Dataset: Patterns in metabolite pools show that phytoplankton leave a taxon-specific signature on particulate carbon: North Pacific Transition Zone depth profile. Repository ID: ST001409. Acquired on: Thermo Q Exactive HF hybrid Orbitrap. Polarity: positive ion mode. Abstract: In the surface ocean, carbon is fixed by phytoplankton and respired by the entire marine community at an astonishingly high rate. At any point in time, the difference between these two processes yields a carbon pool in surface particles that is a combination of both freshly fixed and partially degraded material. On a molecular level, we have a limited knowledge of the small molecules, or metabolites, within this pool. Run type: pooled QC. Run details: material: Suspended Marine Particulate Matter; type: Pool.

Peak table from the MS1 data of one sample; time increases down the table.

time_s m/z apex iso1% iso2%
652 108.081 1.5e5 - -
652 664.058 1.4e5 - -
652 611.054 1.3e5 - -
652 129.139 1.2e5 - -
652 871.577 1.2e5 - -
652 817.077 1.2e5 - -
652 524.559 9.6e4 - -
652 717.561 9.5e4 - -
652 190.107 7.9e4 - -
652 120.066 7.0e4 - -
652 825.063 6.5e4 - -
652 792.571 6.0e4 - -
652 794.571 5.5e4 - -
652 601.069 5.1e4 - -
652 604.564 4.9e4 - -
652 185.140 4.9e4 - -
652 415.558 4.4e4 - -
652 736.573 4.1e4 - -
652 421.049 4.1e4 - -
652 180.038 4.0e4 - -
652 346.038 3.9e4 - -
652 766.070 3.5e4 - -
652 168.150 3.2e4 - -
653 105.104 2.6e5 - -
653 247.058 2.2e5 - -
653 60.081 2.1e5 - -
653 138.103 2.1e5 - -
653 201.123 2.1e5 - -
653 156.113 2.1e5 - -
653 183.160 2.1e5 - -
653 172.144 1.8e5 - -
653 269.125 1.6e5 - -
653 131.118 1.5e5 - -
653 656.070 1.5e5 19 -
653 158.129 1.4e5 - -
653 122.071 1.2e5 - -
653 140.082 1.2e5 - -
653 397.044 1.1e5 - -
653 548.066 9.6e4 - -
653 207.135 8.6e4 - -
653 178.134 7.7e4 - -
653 870.578 7.5e4 - -
653 108.057 6.5e4 - -
653 150.103 6.1e4 - -
653 141.102 6.0e4 - -
653 709.572 5.2e4 - -
653 164.118 4.7e4 - -
653 523.562 4.5e4 - -
653 143.118 4.4e4 - -
654 164.128 2.5e5 - -
654 151.087 2.5e5 - -
654 155.029 2.3e5 - -
654 139.098 2.1e5 - -
654 88.087 2.0e5 - -
654 115.557 1.9e5 - -
654 873.573 1.6e5 - -
654 874.572 1.6e5 80 -
654 759.030 1.3e5 - -
654 134.118 1.2e5 - -
654 115.087 1.2e5 - -
654 115.059 9.7e4 - -
654 358.510 9.1e4 - -
654 170.129 8.5e4 - -
654 156.032 8.2e4 - -
654 738.570 8.1e4 - -
654 100.112 7.3e4 - -
654 86.097 7.2e4 - -
654 120.102 7.1e4 - -
654 117.102 7.0e4 - -
654 227.485 6.0e4 - -
654 315.543 5.2e4 - -
654 757.033 4.4e4 - -
654 239.037 3.9e4 - -
655 762.025 1.8e5 - -
655 73.532 1.7e5 - -
655 121.076 1.6e5 - -
655 760.028 1.5e5 - -
655 602.017 1.5e5 62 -
655 869.081 1.4e5 - -
655 127.098 1.4e5 - -
655 234.989 1.2e5 - -
655 102.034 1.1e5 - -
655 238.984 1.1e5 - -
655 94.544 1.1e5 - -
655 303.903 1.0e5 - -
655 100.087 1.0e5 - -
655 293.923 9.8e4 - -
655 758.030 8.9e4 - -
655 439.013 8.0e4 - -
655 260.987 7.6e4 - -
655 577.563 7.5e4 - -
655 868.081 6.8e4 - -
655 142.007 6.4e4 - -
655 162.077 5.6e4 - -
655 213.981 5.6e4 - -
655 82.538 5.5e4 - -
655 597.025 4.8e4 - -
655 116.082 4.7e4 - -
655 357.512 4.3e4 - -
655 653.023 3.9e4 - -
655 291.038 3.8e4 - -
655 655.021 3.2e4 - -
656 658.066 2.6e5 - -
656 236.987 2.1e5 - -
656 156.978 2.0e5 - -
656 211.984 1.9e5 - -
656 103.051 1.9e5 - -
656 601.018 1.7e5 - -
656 111.039 1.3e5 - -
656 598.023 9.9e4 - -
656 360.507 9.2e4 - -
656 200.002 8.7e4 - -
656 301.906 7.9e4 - -
656 211.978 7.0e4 - -
656 174.004 6.5e4 - -
656 764.021 6.4e4 52 -
656 361.505 6.2e4 - -
656 170.958 6.1e4 - -
656 327.963 6.1e4 - -
656 293.931 5.6e4 - -
656 267.927 5.2e4 - -
656 115.958 4.9e4 - -
656 262.984 4.7e4 - -
656 442.009 4.5e4 - -
656 661.062 4.4e4 - -
656 601.518 4.1e4 - -
656 760.528 3.4e4 - -
656 187.978 3.3e4 - -
657 599.022 1.8e5 - -
657 158.981 1.7e5 - -
657 600.020 1.6e5 - -
657 761.027 1.4e5 - -
657 184.967 1.0e5 - -
657 182.970 9.5e4 - -
657 359.508 9.2e4 - -
657 174.995 9.2e4 - -
657 265.929 8.5e4 - -
657 486.973 8.0e4 - -
657 258.989 6.5e4 - -
657 299.909 6.0e4 - -
657 600.520 5.7e4 - -
657 654.021 4.3e4 - -
657 412.511 4.1e4 - -
657 128.983 4.0e4 - -
657 313.883 4.0e4 - -
657 186.965 3.9e4 - -
657 368.496 3.5e4 - -
657 89.071 3.2e4 - -
657 176.992 3.2e4 - -
658 223.954 7.1e4 - -
658 484.976 5.0e4 - -
658 737.570 4.8e4 - -
659 104.082 2.5e5 - -
659 185.981 2.0e5 - -
659 122.547 1.8e5 - -
659 117.055 1.7e5 - -
659 115.059 9.9e4 - -
659 325.966 7.8e4 - -
659 441.010 6.0e4 - -
659 329.961 4.8e4 - -
659 820.070 3.6e4 - -
659 791.572 3.4e4 - -
660 580.559 9.5e4 - -
660 174.988 8.2e4 - -
660 440.012 6.0e4 - -
660 343.042 4.7e4 - -
660 795.568 3.9e4 - -
660 447.551 3.8e4 - -
661 659.063 4.5e4 - -
661 178.040 3.6e4 - -
662 95.546 6.2e4 - -
663 823.066 1.1e5 - -
663 725.049 5.3e4 - -
663 284.047 3.5e4 - -
663 423.546 3.4e4 - -
664 723.052 2.7e5 - -
664 337.051 2.7e5 - -
664 289.041 1.7e5 - -
664 716.562 1.3e5 - -
664 176.092 1.2e5 - -
664 763.024 9.3e4 - -
664 368.546 9.3e4 - -
664 390.054 9.3e4 - -
664 876.570 8.9e4 - -
664 739.567 8.6e4 - -
664 666.054 5.4e4 - -
664 576.565 4.5e4 - -
664 609.556 3.9e4 - -
664 757.091 3.6e4 - -
664 429.137 5.6e4 - -
665 132.102 1.8e5 - -
665 755.095 3.3e4 - -
666 135.047 1.8e5 - -
666 277.953 7.0e4 - -
666 250.129 3.5e4 - -
667 111.069 2.7e5 - -
667 257.990 2.4e5 - -
667 259.987 2.2e5 - -
667 269.105 1.4e5 - -
667 133.074 1.1e5 - -
667 266.021 9.0e4 - -
667 114.066 8.4e4 - -
667 242.115 7.7e4 - -
667 275.956 7.5e4 - -
667 189.018 7.2e4 - -
667 224.995 6.9e4 - -
667 163.030 6.5e4 - -
667 323.969 5.3e4 - -
667 216.963 5.2e4 - -
667 260.953 5.1e4 - -
667 198.965 4.9e4 - -
667 262.950 4.7e4 - -
667 246.022 3.8e4 - -
668 185.031 2.6e5 - -
668 142.007 1.7e5 - -
668 161.033 1.4e5 - -
668 256.988 7.9e4 - -
668 316.056 7.4e4 - -
668 261.984 6.0e4 - -
668 288.974 4.5e4 - -
668 181.570 4.3e4 - -
668 258.985 3.7e4 - -
669 88.076 2.7e5 - -
669 101.071 2.6e5 - -
669 252.144 1.6e5 - -
669 220.118 1.6e5 - -
669 103.087 1.3e5 - -
669 242.987 1.0e5 - -
669 214.974 9.8e4 - -
669 286.977 7.9e4 - -
669 216.123 7.5e4 - -
669 145.001 7.4e4 - -
669 144.004 5.7e4 - -
669 234.070 5.5e4 - -
669 149.082 5.2e4 - -
669 146.081 4.2e4 - -
669 193.063 3.7e4 - -
669 125.000 3.6e4 - -
669 176.128 3.5e4 - -
670 129.066 2.2e5 - -
670 184.073 1.2e5 - -
670 321.106 1.1e5 - -
670 99.980 5.6e4 - -
670 288.035 5.2e4 - -
670 116.082 4.2e4 - -
670 501.914 4.0e4 - -
670 490.709 3.7e4 - -
670 444.270 3.6e4 - -
670 539.227 3.6e4 - -
670 143.055 3.4e4 - -
670 98.985 3.3e4 - -
670 162.103 3.0e4 - -
671 143.067 1.3e5 - -
671 194.102 1.1e5 - -
671 273.148 8.6e4 - -
671 217.008 5.1e4 - -
671 180.999 4.9e4 - -
671 242.039 4.4e4 - -
671 216.972 4.3e4 - -
671 447.691 3.7e4 - -
672 148.097 5.2e4 - -
672 106.038 3.0e4 - -
673 63.058 9.3e4 - -
673 126.076 4.8e4 - -
674 183.160 3.5e4 - -
674 165.132 3.4e4 - -
675 190.107 2.1e5 - -
675 206.102 1.9e5 - -
675 285.030 9.2e4 - -
675 166.082 8.5e4 - -
675 498.951 4.7e4 - -
675 318.112 3.1e4 - -
676 64.016 2.3e5 - -
676 195.069 1.7e5 - -
676 231.134 9.2e4 - -
676 198.124 7.9e4 - -
676 195.076 6.7e4 - -
676 158.015 3.4e4 - -
676 115.051 3.2e4 - -
676 150.112 3.1e4 - -
676 214.107 7.6e4 - -
677 184.108 9.7e4 - -
677 250.111 6.7e4 - -
677 373.093 6.0e4 - -
677 145.076 3.5e4 - -
677 85.077 3.3e4 - -
678 120.066 1.3e5 - -
678 163.098 5.9e4 - -
678 348.070 5.8e4 - -
678 414.989 5.4e4 - -
678 279.019 4.7e4 - -
678 98.060 3.6e4 - -
678 499.952 3.2e4 - -
679 76.076 2.1e5 - -
679 140.047 1.6e5 - -
679 96.064 1.4e5 - -
679 217.129 6.3e4 - -
679 363.140 4.5e4 - -
679 143.045 3.4e4 - -
679 159.113 3.3e4 - -
679 114.055 3.1e4 - -
680 110.027 1.5e5 - -
680 543.941 3.4e4 - -
681 165.008 4.1e4 - -
682 138.055 1.6e5 - -
682 82.053 4.8e4 - -
682 122.097 3.9e4 - -
682 139.027 3.8e4 - -
682 152.071 3.4e4 - -
682 110.009 3.2e4 - -
683 275.071 2.7e5 10 -
683 241.155 9.7e4 - -
683 102.055 6.0e4 - -
683 148.073 5.5e4 - -
683 228.123 5.0e4 - -
683 172.133 4.6e4 - -
683 234.134 3.9e4 - -
683 177.055 3.3e4 - -
684 210.072 1.4e5 - -
684 192.069 1.0e5 - -
684 251.099 5.0e4 - -
684 165.102 4.8e4 - -
684 189.113 4.7e4 - -
684 108.081 3.5e4 - -
684 142.123 3.1e4 - -
685 153.077 6.4e4 - -
685 246.134 4.3e4 - -
686 146.092 2.6e5 - -
686 190.050 4.0e4 - -
686 191.093 3.4e4 - -
687 383.218 1.6e5 - -
687 332.075 6.2e4 - -
687 147.113 5.4e4 - -
687 196.057 4.7e4 - -
687 96.056 4.5e4 - -
687 176.082 3.3e4 - -
687 336.326 3.2e4 - -
688 202.108 1.3e5 - -
688 311.068 4.1e4 - -
688 167.082 3.9e4 - -
688 167.154 4.3e4 - -
689 155.082 7.6e4 - -
689 247.167 5.1e4 - -
689 115.060 4.7e4 - -
689 134.081 4.5e4 - -
689 119.084 3.3e4 - -
691 396.125 4.8e4 - -
691 134.071 4.2e4 - -
691 243.207 3.5e4 - -
691 223.063 3.3e4 - -
691 91.095 3.2e4 - -
692 204.123 1.3e5 - -
693 400.244 2.1e5 - -
693 165.113 1.7e5 - -
693 195.121 4.5e4 - -
693 97.065 3.1e4 - -
694 168.069 9.5e4 - -
694 144.077 7.9e4 - -
694 207.124 6.4e4 - -
694 116.071 6.2e4 - -
694 144.102 4.2e4 - -
694 109.101 4.2e4 - -
694 270.279 4.1e4 - -
695 275.091 2.4e5 - -
695 179.074 2.3e5 12 -
695 125.090 6.5e4 - -
695 230.140 6.1e4 - -
695 266.223 4.8e4 - -
695 162.112 4.4e4 - -
695 288.290 3.1e4 - -
696 125.082 2.6e5 - -
696 192.138 3.7e4 - -
696 227.482 3.6e4 - -
696 198.004 3.5e4 - -
696 150.066 3.4e4 - -
696 73.077 3.2e4 - -
696 311.020 3.1e4 - -
697 216.123 1.5e5 - -
697 151.087 6.0e4 - -
697 313.176 5.9e4 - -
697 137.071 5.2e4 - -
697 145.097 3.9e4 - -
698 360.150 2.4e5 - -
698 371.187 2.4e5 - -
698 74.061 1.7e5 - -
698 377.146 1.6e5 - -
698 194.085 1.6e5 - -
698 234.077 8.8e4 - -
698 337.153 8.7e4 - -
698 102.046 8.0e4 - -
698 89.042 6.3e4 - -
698 415.107 5.5e4 - -
698 374.195 5.3e4 - -
698 186.107 4.1e4 - -
698 355.163 3.7e4 - -
698 187.108 3.6e4 - -
698 97.076 2.4e5 - -
698 213.123 1.4e5 - -
698 413.110 1.1e5 - -
698 210.160 7.7e4 - -
